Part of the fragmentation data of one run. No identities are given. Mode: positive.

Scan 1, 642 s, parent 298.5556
198.1780|20 205.1778|8 227.2406|45 268.2189|100 270.2737|22 280.9058|4 281.1488|14

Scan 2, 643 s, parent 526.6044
393.2829|100 394.2643|28 395.3082|11 508.3032|7 509.2493|12

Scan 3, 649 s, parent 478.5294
191.9937|100 218.0128|35 244.0321|12 247.0013|34 248.0227|17 260.0205|14 269.9900|40 286.0423|16 298.0955|13 312.0143|29 314.1066|11 336.0785|30 338.0558|21 354.1078|77 355.0593|17 356.0947|33 460.2049|53 461.1745|14

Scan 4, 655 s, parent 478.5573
191.9819|100 217.9564|44 247.0049|25 247.9869|22 260.0363|15 270.0229|35 272.0223|20 286.0142|13 298.0232|18 311.9904|28 314.0963|12 336.0778|33 338.1093|16 354.0841|87 355.0789|14 356.1310|43 460.1757|73 461.1734|16

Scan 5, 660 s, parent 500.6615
236.1286|9 268.9789|19 481.3887|4 482.3716|100 483.3374|32 484.3390|6

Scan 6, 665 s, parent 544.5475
175.0766|10 251.1028|4 269.1179|5 375.3254|5 377.2961|100 378.2805|30 393.2878|15 411.2931|15 510.2061|5 526.3195|4

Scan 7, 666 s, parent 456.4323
231.2167|20 248.0720|4 294.0754|5 344.1180|5 420.2621|5 438.2285|100 439.2011|23

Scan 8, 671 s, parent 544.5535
173.0353|4 175.1180|5 199.1399|4 377.2890|100 378.2699|22 393.2625|18 394.3245|5 411.2910|13 510.1979|6

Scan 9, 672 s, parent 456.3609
229.2045|4 230.0577|7 231.2046|21 292.0863|6 294.1237|9 436.2804|16 437.3212|13 438.2156|100 439.2175|26

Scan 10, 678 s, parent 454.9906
230.0645|27 231.1358|9 256.0393|15 286.1187|7 298.1391|7 340.1882|5 436.2713|100 437.2631|28 438.2275|37

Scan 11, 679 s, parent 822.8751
266.0782|4 282.0860|5 384.1769|29 385.1050|5 400.0895|18 401.1809|8 545.1484|8 561.1774|20 645.2659|20 661.2329|100 662.2192|30 663.2245|18 716.2608|5 804.2898|10 805.4907|8

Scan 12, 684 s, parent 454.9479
229.1855|6 230.0625|9 231.1744|16 267.1920|6 292.1063|4 326.1247|4 375.3005|16 382.1874|5 393.2529|28 394.2834|6 420.1985|8 436.2269|31 437.2678|11 438.2063|100

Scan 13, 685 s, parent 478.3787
191.9996|100 217.9943|44 243.9676|15 247.0345|31 247.9915|35 260.0048|17 270.0160|26 271.9770|16 286.0393|13 298.0840|15 312.0526|20 336.0624|29 338.0989|19 354.1074|89 355.1143|17 356.1126|35 460.2217|59 461.2119|14

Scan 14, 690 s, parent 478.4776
191.9886|86 217.9946|38 247.0044|25 248.0273|22 259.9825|18 269.9943|33 272.0260|21 286.0437|17 298.0523|13 312.0604|22 336.0605|41 338.0927|20 353.1945|14 354.0722|100 355.0515|21 356.0983|41 371.2121|28 460.1749|44

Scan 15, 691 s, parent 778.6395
356.1230|26 357.1609|13 384.1095|20 385.2448|7 517.2195|19 518.2064|7 545.2275|14 546.1669|8 617.2222|100 618.1908|28 619.2284|5 631.2634|10 697.1331|5 697.3469|6 758.2651|9 759.3085|6 770.2990|10 776.4167|10

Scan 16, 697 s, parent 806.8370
266.1049|11 284.0820|5 384.1719|82 385.1412|18 402.1957|6 545.2119|36 546.1693|14 645.2518|100 646.2120|32 647.2466|7

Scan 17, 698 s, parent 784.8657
234.0877|8 244.0888|46 245.1125|10 262.0803|100 263.0956|10 280.1027|4 362.1511|14 495.0846|5 523.2184|22 524.1537|7 541.1956|14 623.2339|5 756.3038|11

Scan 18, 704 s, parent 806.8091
266.0768|10 284.0734|6 384.1385|80 385.1364|16 545.2115|32 546.1622|9 645.2464|100 646.2380|35 647.2401|6

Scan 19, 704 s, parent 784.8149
244.0834|30 245.0921|9 262.0765|100 263.1101|10 362.0941|12 523.2070|24 541.1993|10 623.3127|7 624.2210|4 756.2849|9 757.2471|6

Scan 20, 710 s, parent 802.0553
784.3706|100 785.3069|52

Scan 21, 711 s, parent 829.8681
244.1135|21 245.1384|4 262.1255|26 523.2001|6 541.2060|10 783.8508|4 784.3478|100 785.3021|43

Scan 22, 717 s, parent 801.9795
784.3323|100 785.2787|46

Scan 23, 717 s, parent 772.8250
232.1630|4 266.0755|9 284.1562|4 350.1636|34 351.1899|10 384.1452|75 385.1634|23 402.1553|6 511.2459|32 512.2303|9 545.2197|14 546.2385|5 611.2703|100 612.2551|33 645.2565|45 646.2700|14

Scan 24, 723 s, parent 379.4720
145.1251|25 159.0826|16 173.0969|13 185.1291|14 199.1288|21 213.1640|20 225.1701|13 239.1228|15 253.1419|100 254.1687|18 255.1511|16 267.1475|16 269.2378|13 281.1684|15 295.2036|70 296.1541|12 309.2256|82 310.1768|15

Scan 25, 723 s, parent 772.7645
266.0741|11 267.1041|5 284.0821|7 350.1791|37 351.1209|7 384.1371|84 385.0853|15 402.1534|6 511.2414|29 512.2275|6 545.1617|20 546.1844|5 611.2745|100 612.2545|28 645.2378|46 646.2678|15

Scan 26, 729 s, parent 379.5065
133.1219|14 145.0846|29 157.1216|14 159.1026|28 161.1379|18 171.1089|22 185.1086|21 199.1115|24 213.1962|17 239.1599|23 253.1513|92 254.2016|19 255.2011|19 281.2141|16 295.1799|75 309.2070|100 310.2908|19 323.2649|13

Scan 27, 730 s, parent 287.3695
121.0931|6 123.1391|21 135.1091|8 145.1141|6 147.0141|10 159.0762|8 161.1129|22 163.1057|9 175.0848|65 189.1292|24 199.1355|12 203.1128|25 213.1456|12 217.1004|6 227.1324|9 259.2251|8 269.1791|100 270.1736|20

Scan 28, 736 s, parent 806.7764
266.0974|12 284.1073|6 384.1726|84 385.1364|18 545.2177|36 546.2250|8 645.2405|100 646.2217|32

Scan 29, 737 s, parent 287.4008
123.0665|12 135.1419|8 147.1256|6 149.1257|8 159.1001|5 161.1240|16 163.1003|8 173.1253|8 175.1104|48 189.1845|17 203.1650|21 213.1370|9 217.1035|6 227.1525|7 231.1153|7 241.1512|5 269.1973|100 270.1317|10

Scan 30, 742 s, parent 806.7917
266.0881|11 284.0598|5 384.1237|94 385.1325|21 402.1805|6 545.1991|39 546.2102|12 645.2424|100 646.2320|28 647.2599|7

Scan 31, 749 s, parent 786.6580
244.0990|5 262.1139|9 266.1140|9 284.1130|5 364.1942|37 365.2016|7 384.1488|74 385.1403|19 435.3234|22 525.2726|32 526.2111|8 545.1843|12 625.2584|100 626.2871|23 627.2618|7 645.2360|36 646.2668|14 707.4192|17

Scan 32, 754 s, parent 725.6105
277.1977|4 393.1701|5 405.3087|15 417.3062|13 423.2923|11 435.2927|100 436.2845|30 453.2701|58 454.2607|13 689.4426|9 695.1925|5 696.3487|4 707.3633|15

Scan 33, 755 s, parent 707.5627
249.1185|7 269.1973|11 295.1501|13 377.2951|9 399.2940|17 400.3458|7 405.2908|14 417.2675|46 418.3072|16 435.2659|100 436.2986|26 453.2727|15 454.2463|9 631.4038|10 671.4576|9 688.9364|7 689.4310|65 690.2668|25

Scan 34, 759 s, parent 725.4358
375.2448|5 377.2052|6 393.2729|5 399.2400|5 405.3407|13 417.2050|17 423.2791|14 435.3146|100 436.2825|25 453.2569|77 454.2962|13 689.4204|7 695.2687|7 696.4254|6 706.4208|4 707.3552|16 708.0881|5

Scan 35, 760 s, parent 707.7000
269.1449|10 295.0609|8 359.2496|7 377.2435|12 399.3037|24 405.3166|11 417.2766|79 418.3011|16 435.2830|100 436.2467|31 453.2416|20 587.2693|7 671.3644|9 687.3588|8 688.4551|9 689.3696|78 690.4136|26 705.4686|16

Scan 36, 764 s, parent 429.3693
241.1841|15 267.1577|5 269.1601|7 285.1714|20 287.1819|46 288.1538|8 303.1678|7 305.1981|8 313.2290|7 327.2125|8 341.2245|7 365.3146|13 375.2871|5 383.3095|41 384.2820|9 393.3043|20 411.2786|100 412.2655|29

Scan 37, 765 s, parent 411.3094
191.0752|9 227.1219|6 231.1153|7 251.0433|5 267.1284|8 269.1447|14 285.1708|9 287.1905|6 309.1926|6 311.2738|8 313.1792|5 323.2010|9 351.1845|5 365.2906|16 375.3018|10 383.3000|5 393.2708|100 394.2824|27

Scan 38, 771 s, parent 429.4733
241.1465|10 267.1520|8 285.1525|21 286.1538|8 287.1383|40 288.1960|8 303.1381|12 305.1744|11 311.2829|8 313.2157|9 327.1539|9 383.3162|37 391.2554|7 393.2625|19 409.2713|45 410.3201|50 411.2976|100 412.3020|17

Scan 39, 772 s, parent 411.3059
173.0882|13 189.0772|15 267.1271|26 269.1741|19 283.1581|30 284.1572|14 285.1391|80 286.1869|17 307.1544|13 311.2422|20 339.1550|27 365.2625|17 381.2797|23 382.2599|15 391.2845|56 392.2467|20 393.2895|100 394.2489|17

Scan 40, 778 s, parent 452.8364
172.2025|30 184.1652|18 185.2294|7 310.3029|41 311.3504|10 313.3848|100 314.3496|9

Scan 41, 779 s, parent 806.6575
266.1208|7 284.1072|6 384.1390|93 385.1763|22 402.1895|5 545.1970|39 546.1624|9 645.2349|100 646.2105|30 647.2588|6

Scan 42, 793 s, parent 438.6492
214.0628|36 228.1423|5 240.0570|13 241.0092|5 270.1174|7 282.0404|10 313.1111|4 377.2886|6 419.2310|9 420.2343|100 421.2181|41 422.3135|7

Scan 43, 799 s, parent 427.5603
173.1264|6 229.0395|7 256.1074|8 257.1287|7 267.1484|10 283.1524|7 285.1108|8 301.0510|8 309.3025|15 315.1646|7 324.3211|6 339.1494|6 380.3318|6 381.3258|9 391.2864|10 408.2269|37 409.2647|100 410.2191|22

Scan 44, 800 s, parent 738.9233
236.1581|21 456.3773|100 457.3669|25 458.4088|5 474.3977|48 475.3841|11 482.3691|52 483.3416|15 500.3761|12 692.2540|4 720.2625|4 735.2953|6 736.3131|6

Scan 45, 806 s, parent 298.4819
130.1462|32 138.9880|29 161.1466|63 171.0272|62 178.0530|67 181.1465|31 183.0431|66 187.1769|48 197.1017|57 223.0842|30 225.1998|83 237.1760|85 243.1780|36 256.2188|47 261.1468|47 269.1299|50 279.1558|100 282.9904|30

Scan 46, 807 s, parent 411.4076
173.0825|20 191.0843|23 213.1116|15 215.1538|9 227.1775|11 245.1676|12 265.1163|8 267.1569|20 269.1630|13 281.1863|7 283.1536|10 285.1630|22 323.1822|9 325.1661|8 391.3173|56 392.2810|20 393.2555|100 394.2478|22

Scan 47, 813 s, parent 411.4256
225.1426|19 245.1753|27 253.1404|18 267.1324|54 268.1134|22 269.1100|23 285.1306|53 287.1642|51 291.1505|17 309.2169|19 315.1613|44 329.2229|21 341.1641|36 375.2686|19 391.1714|17 393.2736|100 394.1737|15 395.2388|17

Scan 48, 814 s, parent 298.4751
167.1158|22 185.2028|42 187.1463|21 215.1396|41 219.2717|19 227.1076|16 239.1156|27 240.0218|32 250.9591|13 251.2431|32 255.0842|24 256.2176|71 270.3031|13 270.9592|21 278.1798|100 279.1687|55 282.3031|82 286.1485|44

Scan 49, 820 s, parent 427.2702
173.1148|11 241.0702|9 251.1285|10 267.1364|13 283.1434|20 285.1859|19 289.0942|9 301.0725|18 309.2731|15 339.1637|13 381.2945|20 382.3283|10 391.2170|26 392.2237|15 407.2845|53 408.2613|75 409.2585|100 410.2270|27

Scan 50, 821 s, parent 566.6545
341.2843|66 342.3571|11 385.6647|5 386.2221|4 387.2266|100 387.7180|55 388.1961|47 388.7287|14 389.2042|12 415.1703|6 433.2632|4 435.2677|7 507.2858|9

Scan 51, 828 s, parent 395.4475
213.0934|9 227.1596|7 241.0684|7 251.1444|37 252.1268|8 253.1717|9 269.1462|52 270.1307|8 271.2053|22 293.2203|45 294.1996|8 307.2167|18 311.2156|84 312.2281|20 325.1992|12 335.2728|12 377.2990|100 378.2735|26

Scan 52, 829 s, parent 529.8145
175.0209|43 301.1569|40 342.2805|49 349.1452|45 360.2494|34 373.4412|34 375.1742|33 411.2343|33 473.3758|51 481.2031|46 484.2889|42 485.2213|100 492.4841|64 510.2890|77 511.2107|78 512.3469|47 513.0284|59 514.5579|39

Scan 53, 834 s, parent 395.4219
241.0759|7 251.1666|25 253.1534|12 268.1694|9 269.1788|33 270.1843|10 271.1802|8 283.2379|7 293.1967|32 294.1933|7 297.2355|7 307.2151|17 311.1790|100 312.2099|13 325.2447|14 335.2320|11 377.2519|80 378.2675|21

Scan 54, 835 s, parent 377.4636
157.1146|66 159.0771|100 171.1214|87 183.0564|14 185.1402|17 197.1317|44 199.0561|14 209.1049|15 211.1167|22 223.0586|15 237.1389|15 249.1028|39 250.1069|17 251.1357|64 253.1511|51 254.1393|16 293.1356|58 307.1994|20

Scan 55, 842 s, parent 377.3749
142.0715|27 157.0643|65 159.0754|98 171.0989|100 183.0882|27 185.0895|25 195.0394|32 197.0541|58 199.1137|23 209.0815|21 223.1240|34 225.1111|20 249.1336|50 251.1779|99 252.1833|31 253.1642|72 291.1832|20 293.1625|76

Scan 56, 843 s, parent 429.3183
159.0780|8 175.1102|8 187.1379|10 269.1219|12 285.2232|7 287.1964|19 301.1614|9 309.2058|30 311.2764|54 324.2629|9 369.3127|8 381.3761|8 393.2707|65 394.2717|11 409.2850|29 410.3224|12 411.2752|100 412.3180|24

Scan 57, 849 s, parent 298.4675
133.1035|9 142.0161|5 143.0630|25 144.1557|4 157.0886|100 158.0306|6 169.0634|46 170.1177|5 183.0857|53 184.1401|9 184.9966|6 195.0276|11 197.0726|16 209.1281|12 210.0990|6 237.0842|5 270.3341|5 279.1870|12

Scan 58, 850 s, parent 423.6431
199.1493|6 253.1795|6 267.2239|11 269.2158|18 279.2298|6 285.1920|8 297.2036|94 298.1954|23 309.2329|61 310.2444|16 311.2569|87 312.2460|14 325.2498|27 326.2426|7 382.2070|7 401.0585|6 405.3290|100 406.3301|34

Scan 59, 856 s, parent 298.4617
111.1153|15 133.0637|43 145.0530|17 150.1468|21 157.1232|100 170.0755|14 173.0505|6 181.1227|25 183.0844|31 195.0843|22 196.0219|8 235.0217|12 240.2094|9 241.1470|18 251.1471|24 253.0218|17 255.1468|9 279.2408|11

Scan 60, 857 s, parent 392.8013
112.9220|5 113.1480|5 149.0161|100 150.0540|8 166.9701|15 168.0376|4 251.0722|6 260.2102|8 260.7622|7 261.2526|5 265.0663|4 267.1117|9 278.1636|4 278.8713|23 279.0728|36 279.9884|5 281.1353|15 375.2816|17

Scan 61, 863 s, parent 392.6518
148.9954|100 167.0197|26 177.1866|27 195.1329|10 199.1284|9 249.1173|14 260.8190|11 267.1544|20 268.1676|49 269.1399|17 279.0555|60 281.1385|24 289.1473|23 307.1848|11 321.2414|13 373.2323|11 375.1837|11 376.2768|15

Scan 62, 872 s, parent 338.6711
111.1355|11 135.0879|19 149.0988|22 153.0442|10 163.1550|26 177.2087|12 191.1519|12 193.2161|13 205.1514|13 221.1315|11 223.1051|15 293.1569|15 296.2180|12 303.2664|70 304.2521|21 319.1490|10 321.2491|100 322.2514|11

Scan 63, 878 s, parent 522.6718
270.2639|100 283.1750|18 296.2594|28 298.3403|87 299.3130|20 351.2175|13 379.1979|20 421.2676|8 422.3781|7 433.2913|8 462.3486|8 463.2146|8 464.4385|8 476.3220|8 477.2524|17 502.3663|9 504.3748|7 505.4005|27

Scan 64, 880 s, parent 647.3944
329.1638|24 385.1447|38 441.2371|84 442.2472|30 463.2942|22 464.2120|15 465.3966|15 513.2985|15 519.2081|16 527.3405|30 559.2253|17 591.3414|36 601.4302|17 603.3769|19 627.3117|23 628.3286|23 630.4970|19 645.3776|100

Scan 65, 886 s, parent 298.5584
106.1460|61 111.0144|50 171.0423|10 271.1467|100

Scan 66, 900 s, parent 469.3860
231.1708|16 259.1153|15 265.2096|15 283.1188|34 301.0553|18 324.2274|14 355.0135|15 368.3736|16 409.3192|50 410.3178|14 413.1555|21 422.3337|20 427.2295|14 449.2847|18 450.2912|23 451.2968|100 452.1855|18 467.2310|71

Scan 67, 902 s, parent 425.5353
239.0927|17 244.2139|11 250.0205|10 280.9706|11 284.2713|9 301.0577|10 315.0225|13 365.1405|23 367.1737|14 368.1720|11 379.2206|14 381.2397|16 383.2131|13 389.1113|10 406.3067|26 407.2526|100 408.1946|22 409.3270|9

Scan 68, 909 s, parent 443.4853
145.1014|62 183.0697|32 247.2782|45 261.0312|100 261.2102|68 297.2514|35 302.1934|47 308.8033|34 325.1349|41 367.3707|32 385.2561|62 398.1707|44 399.2396|84 414.2159|47 424.3484|84 425.3792|57 426.1666|59 427.2670|41

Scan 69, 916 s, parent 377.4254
157.1403|9 183.0743|13 197.1591|8 213.1470|14 223.1290|13 227.1968|6 237.1588|10 249.1177|9 251.1142|52 252.1062|10 253.1600|19 283.1819|17 293.2095|100 294.1859|16 297.2050|15 307.1907|25 311.2470|7 335.2131|8

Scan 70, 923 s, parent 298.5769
135.1778|27 153.0297|34 180.1159|41 186.0844|54 224.8977|57 236.9913|24 247.0844|67 254.3027|21 268.1473|100 281.2604|5

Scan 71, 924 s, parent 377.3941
183.0821|10 197.1032|12 199.1497|9 209.1390|7 223.1046|7 227.1518|10 237.1560|7 251.1620|41 253.1388|19 269.2382|11 279.1680|8 283.1900|17 293.1850|100 294.2033|10 297.2300|17 307.2085|27 321.2197|7 335.2613|7

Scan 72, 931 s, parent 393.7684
173.0573|5 199.0563|5 225.1416|6 251.2141|7 267.1226|15 268.1396|100 269.1462|37 270.1237|6 309.1947|6 335.2858|12 336.2590|5 375.2127|4

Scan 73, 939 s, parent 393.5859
171.0633|5 199.0230|6 211.1376|8 225.0993|6 227.1850|6 237.0905|5 251.1774|6 267.1337|30 268.1303|100 269.1619|40 270.2301|5 283.2476|7 291.1111|11 309.1774|7 323.1600|9 335.2525|25 375.1843|10 377.2632|5

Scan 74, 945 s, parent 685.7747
371.2561|24 405.3057|23 429.2685|100 447.2142|21 489.3551|28 515.2893|21 612.2651|35 615.4875|65 617.4818|86 618.4756|32 619.4597|22 639.1770|20 640.2515|56 640.4448|24 667.5119|26 682.9597|24 683.2713|47 683.5105|40

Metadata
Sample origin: Fungi
Mass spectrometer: amaZon X
Preparation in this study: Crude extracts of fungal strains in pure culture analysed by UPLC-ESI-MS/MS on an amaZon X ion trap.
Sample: material: crude extract of pure fungal culture; method: UPLC-ESI-MS/MS, amaZon X; setting: root endosphere isolate
Study: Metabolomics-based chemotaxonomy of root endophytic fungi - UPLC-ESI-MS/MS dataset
